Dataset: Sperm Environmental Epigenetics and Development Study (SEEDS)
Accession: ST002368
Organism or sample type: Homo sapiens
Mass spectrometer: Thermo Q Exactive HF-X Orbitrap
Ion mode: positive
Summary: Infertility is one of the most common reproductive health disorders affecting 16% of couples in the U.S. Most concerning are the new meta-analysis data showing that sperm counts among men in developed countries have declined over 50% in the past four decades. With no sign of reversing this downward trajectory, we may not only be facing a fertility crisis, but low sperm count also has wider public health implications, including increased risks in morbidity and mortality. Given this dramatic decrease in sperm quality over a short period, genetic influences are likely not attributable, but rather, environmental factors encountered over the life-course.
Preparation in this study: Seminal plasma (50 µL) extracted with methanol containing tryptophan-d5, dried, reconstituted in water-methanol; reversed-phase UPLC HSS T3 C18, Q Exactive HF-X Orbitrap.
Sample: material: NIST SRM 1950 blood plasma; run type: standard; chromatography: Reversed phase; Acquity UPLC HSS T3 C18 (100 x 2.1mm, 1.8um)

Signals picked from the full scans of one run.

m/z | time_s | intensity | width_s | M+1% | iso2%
82.0264 | 96 | 2.0e5 | 27 | - | -
78.9971 | 96 | 1.9e5 | 76 | - | -
72.0445 | 96 | 1.6e5 | 30 | - | -
188.0081 | 96 | 1.6e5 | 27 | - | -
178.9751 | 96 | 1.6e5 | 42 | - | -
131.0705 | 96 | 1.6e5 | 28 | - | -
159.0654 | 96 | 1.6e5 | 13 | - | -
93.9561 | 96 | 1.4e5 | 33 | - | -
111.0806 | 96 | 1.4e5 | 21 | - | -
128.9867 | 96 | 1.4e5 | 31 | - | -
185.9280 | 96 | 1.4e5 | 34 | - | -
157.0862 | 96 | 1.3e5 | 12 | - | -
137.0792 | 97 | 9.3e6 | 6 | - | -
121.0649 | 97 | 4.5e6 | 6 | - | -
124.0476 | 97 | 3.9e6 | 6 | - | -
184.0855 | 97 | 3.0e6 | 6 | - | -
182.0859 | 97 | 2.7e6 | 6 | - | -
137.0599 | 97 | 2.2e6 | 6 | - | -
120.0526 | 97 | 2.1e6 | 6 | - | -
107.0492 | 97 | 2.0e6 | 6 | - | -
148.0475 | 97 | 1.9e6 | 6 | - | -
109.0649 | 97 | 1.1e6 | 6 | - | -
226.0451 | 97 | 1.1e6 | 6 | - | -
111.0554 | 97 | 6.0e5 | 565 | - | -
136.0731 | 97 | 6.0e5 | 9 | - | -
108.0809 | 97 | 3.9e5 | 7 | - | -
181.9510 | 97 | 3.6e5 | 67 | - | -
166.0864 | 97 | 3.5e5 | 7 | - | -
83.0856 | 97 | 2.5e5 | 134 | - | -
86.9928 | 97 | 2.2e5 | 94 | - | -
113.0962 | 97 | 2.2e5 | 127 | - | -
165.9766 | 97 | 2.2e5 | 91 | - | -
179.9920 | 97 | 2.2e5 | 39 | - | -
173.9925 | 97 | 2.1e5 | 82 | - | -
174.0289 | 97 | 2.1e5 | 47 | - | -
165.9880 | 97 | 2.0e5 | 30 | - | -
161.0015 | 97 | 1.9e5 | 22 | - | -
150.9648 | 97 | 1.8e5 | 25 | - | -
185.0129 | 97 | 1.8e5 | 40 | - | -
481.8905 | 97 | 1.7e5 | 24 | - | -
